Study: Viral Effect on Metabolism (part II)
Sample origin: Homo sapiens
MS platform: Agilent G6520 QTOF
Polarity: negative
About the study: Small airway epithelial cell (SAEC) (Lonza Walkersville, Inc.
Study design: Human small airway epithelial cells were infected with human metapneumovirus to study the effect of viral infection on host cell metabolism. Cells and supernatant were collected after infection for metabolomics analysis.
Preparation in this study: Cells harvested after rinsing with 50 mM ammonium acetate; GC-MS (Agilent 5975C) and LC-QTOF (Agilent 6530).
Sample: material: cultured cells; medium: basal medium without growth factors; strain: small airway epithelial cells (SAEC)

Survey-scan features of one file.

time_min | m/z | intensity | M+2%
10.35 | 825.182 | 1.1e3 | -
10.35 | 647.338 | 1.0e3 | -
10.35 | 866.217 | 1.0e3 | -
10.36 | 403.095 | 3.3e3 | -
10.36 | 975.327 | 1.0e3 | -
10.38 | 997.350 | 1.7e3 | -
10.38 | 515.151 | 1.6e3 | -
10.38 | 663.169 | 1.5e3 | -
10.38 | 663.372 | 1.3e3 | -
10.38 | 1169.276 | 1.1e3 | -
10.38 | 623.134 | 1.0e3 | -
10.40 | 1041.314 | 3.2e3 | -
10.40 | 1033.305 | 2.4e3 | 40
10.40 | 684.160 | 1.8e3 | -
10.40 | 761.248 | 1.4e3 | -
10.40 | 595.142 | 1.3e3 | -
10.41 | 335.067 | 3.3e3 | -
10.41 | 581.169 | 3.1e3 | -
10.41 | 967.188 | 2.3e3 | -
10.41 | 862.238 | 1.6e3 | -
10.41 | 506.082 | 1.4e3 | -
10.43 | 945.215 | 3.3e3 | 31
10.43 | 908.266 | 2.4e3 | -
10.43 | 686.141 | 2.3e3 | -
10.43 | 201.029 | 2.0e3 | -
10.43 | 514.146 | 1.6e3 | -
10.43 | 650.296 | 1.3e3 | -
10.43 | 441.036 | 1.2e3 | -
10.45 | 301.063 | 1.8e3 | -
10.45 | 236.080 | 1.6e3 | -
10.45 | 219.085 | 1.1e3 | -
10.46 | 604.140 | 3.0e3 | -
10.46 | 886.200 | 2.8e3 | -
10.46 | 313.081 | 1.5e3 | -
10.46 | 172.005 | 1.4e3 | -
10.46 | 619.116 | 1.3e3 | -
10.48 | 1167.261 | 3.2e3 | -
10.48 | 535.126 | 2.8e3 | -
10.48 | 522.155 | 1.8e3 | -
10.48 | 470.116 | 1.6e3 | -
10.48 | 909.179 | 1.4e3 | -
10.50 | 543.133 | 2.7e3 | -
10.50 | 1125.296 | 2.3e3 | -
10.50 | 687.122 | 1.8e3 | -
10.50 | 262.073 | 1.5e3 | -
10.50 | 795.204 | 1.5e3 | -
10.50 | 930.249 | 1.4e3 | -
10.50 | 1042.316 | 1.2e3 | -
10.50 | 744.180 | 1.1e3 | -
10.50 | 909.270 | 1.0e3 | -
10.51 | 670.177 | 2.6e3 | -
10.51 | 456.198 | 2.0e3 | -
10.51 | 731.409 | 1.7e3 | -
10.51 | 281.248 | 1.5e3 | -
10.51 | 463.066 | 1.4e3 | -
10.51 | 901.170 | 1.2e3 | -
10.51 | 968.200 | 1.1e3 | -
10.51 | 1139.263 | 1.0e3 | -
10.53 | 991.166 | 2.2e3 | -
10.53 | 801.215 | 1.8e3 | -
10.53 | 209.071 | 1.8e3 | -
10.53 | 879.189 | 1.6e3 | -
10.53 | 514.142 | 1.3e3 | -
10.53 | 341.242 | 1.2e3 | -
10.53 | 199.012 | 1.2e3 | -
10.53 | 1014.207 | 1.1e3 | -
10.55 | 435.122 | 2.5e3 | -
10.55 | 357.040 | 2.3e3 | -
10.55 | 605.132 | 1.8e3 | -
10.55 | 390.116 | 1.6e3 | -
10.55 | 439.050 | 1.2e3 | -
10.56 | 389.117 | 3.3e3 | -
10.56 | 258.057 | 1.9e3 | -
10.56 | 337.234 | 1.9e3 | -
10.56 | 1189.243 | 1.8e3 | -
10.56 | 382.071 | 1.4e3 | -
10.56 | 732.084 | 1.4e3 | -
10.56 | 671.172 | 1.3e3 | -
10.56 | 989.178 | 1.2e3 | -
10.56 | 1041.042 | 1.1e3 | -
10.56 | 839.448 | 1.1e3 | -
10.56 | 205.060 | 1.1e3 | -
10.56 | 439.047 | 1.1e3 | -
10.56 | 121.030 | 1.0e3 | -
10.58 | 275.048 | 3.0e3 | -
10.58 | 611.045 | 2.4e3 | -
10.58 | 929.162 | 2.0e3 | -
10.58 | 864.492 | 1.7e3 | -
10.58 | 745.418 | 1.5e3 | -
10.58 | 1168.262 | 1.2e3 | -
10.58 | 992.167 | 1.0e3 | -
10.60 | 729.103 | 2.3e3 | -
10.60 | 705.386 | 1.7e3 | -
10.60 | 633.300 | 1.6e3 | -
10.60 | 674.358 | 1.5e3 | -
10.60 | 236.077 | 1.5e3 | -
10.60 | 813.085 | 1.4e3 | -
10.60 | 441.040 | 1.3e3 | -
10.60 | 233.044 | 1.3e3 | -
10.60 | 776.142 | 1.1e3 | -
10.60 | 1036.205 | 1.1e3 | -
10.61 | 1013.146 | 2.9e3 | -
10.61 | 419.050 | 2.7e3 | -
10.61 | 837.475 | 2.4e3 | -
10.61 | 690.389 | 2.0e3 | -
10.61 | 1035.124 | 1.9e3 | -
10.61 | 641.092 | 1.6e3 | -
10.61 | 692.158 | 1.5e3 | -
10.61 | 1119.111 | 1.3e3 | -
10.61 | 492.102 | 1.2e3 | -
10.61 | 754.158 | 1.2e3 | -
10.61 | 479.176 | 1.1e3 | -
10.61 | 405.138 | 1.0e3 | -
10.63 | 411.056 | 3.6e3 | -
10.63 | 863.490 | 3.4e3 | -
10.63 | 793.055 | 3.2e3 | 28
10.63 | 731.408 | 2.3e3 | -
10.63 | 688.371 | 2.0e3 | -
10.63 | 569.032 | 2.0e3 | -
10.63 | 130.044 | 1.9e3 | -
10.63 | 663.380 | 1.8e3 | -
10.63 | 691.383 | 1.8e3 | -
10.63 | 663.077 | 1.7e3 | -
10.63 | 715.411 | 1.4e3 | -
10.63 | 672.373 | 1.4e3 | -
10.63 | 702.380 | 1.1e3 | -
10.63 | 798.126 | 1.0e3 | -
10.63 | 649.188 | 1.0e3 | -
10.65 | 553.002 | 2.7e3 | -
10.65 | 704.371 | 2.3e3 | -
10.65 | 859.028 | 2.0e3 | -
10.65 | 523.034 | 1.3e3 | -
10.65 | 730.390 | 1.2e3 | -
10.65 | 129.089 | 1.1e3 | -
10.65 | 426.064 | 1.1e3 | -
10.66 | 717.398 | 2.1e3 | 88
10.66 | 865.467 | 2.0e3 | -
10.66 | 592.987 | 1.7e3 | -
10.66 | 635.007 | 1.7e3 | -
10.66 | 703.380 | 1.4e3 | -
10.66 | 135.030 | 1.3e3 | -
10.66 | 693.044 | 1.2e3 | -
10.66 | 424.988 | 1.2e3 | -
10.66 | 441.031 | 1.1e3 | -
10.66 | 798.119 | 1.1e3 | -
10.66 | 286.104 | 1.0e3 | -
10.66 | 706.394 | 1.0e3 | -
10.66 | 648.337 | 1.0e3 | -
10.68 | 359.030 | 2.7e3 | -
10.68 | 516.060 | 1.9e3 | -
10.68 | 448.049 | 1.6e3 | -
10.68 | 365.265 | 1.6e3 | -
10.68 | 493.117 | 1.2e3 | -
10.68 | 590.065 | 1.0e3 | -
10.68 | 315.044 | 1.0e3 | -
10.68 | 716.397 | 1.0e3 | -
10.70 | 518.184 | 2.3e3 | -
10.70 | 301.059 | 1.9e3 | -
10.70 | 578.025 | 1.8e3 | -
10.70 | 676.353 | 1.5e3 | -
10.70 | 722.922 | 1.4e3 | -
10.70 | 866.458 | 1.3e3 | -
10.70 | 729.400 | 1.1e3 | -
10.70 | 464.988 | 1.1e3 | -
10.71 | 432.080 | 3.4e3 | -
10.71 | 590.253 | 2.4e3 | -
10.71 | 463.002 | 1.5e3 | -
10.71 | 644.006 | 1.5e3 | -
10.71 | 525.012 | 1.2e3 | -
10.71 | 469.024 | 1.1e3 | -
10.71 | 574.255 | 1.0e3 | -
10.73 | 547.211 | 3.2e3 | -
10.73 | 660.948 | 2.3e3 | -
10.73 | 616.955 | 1.4e3 | -
10.73 | 647.343 | 1.4e3 | -
10.73 | 605.996 | 1.1e3 | -
10.73 | 634.924 | 1.1e3 | -
10.73 | 388.818 | 1.0e3 | -
10.75 | 682.930 | 2.2e3 | -
10.75 | 195.085 | 2.2e3 | -
10.75 | 527.143 | 2.1e3 | -
10.75 | 314.022 | 1.6e3 | -
10.75 | 526.968 | 1.2e3 | -
10.75 | 788.895 | 1.2e3 | -
10.75 | 306.026 | 1.1e3 | -
10.76 | 201.026 | 1.7e3 | -
10.76 | 538.042 | 1.7e3 | -
10.76 | 421.007 | 1.4e3 | -
10.76 | 407.023 | 1.3e3 | -
10.76 | 354.122 | 1.1e3 | -
10.76 | 255.028 | 1.0e3 | -
10.76 | 384.949 | 1.0e3 | -
10.78 | 263.011 | 3.5e3 | -
10.78 | 450.977 | 3.1e3 | -
10.78 | 301.052 | 1.7e3 | -
10.78 | 546.824 | 1.6e3 | -
10.78 | 676.923 | 1.2e3 | -
10.78 | 300.988 | 1.1e3 | -
10.80 | 474.940 | 2.0e3 | -
10.80 | 211.060 | 1.4e3 | -
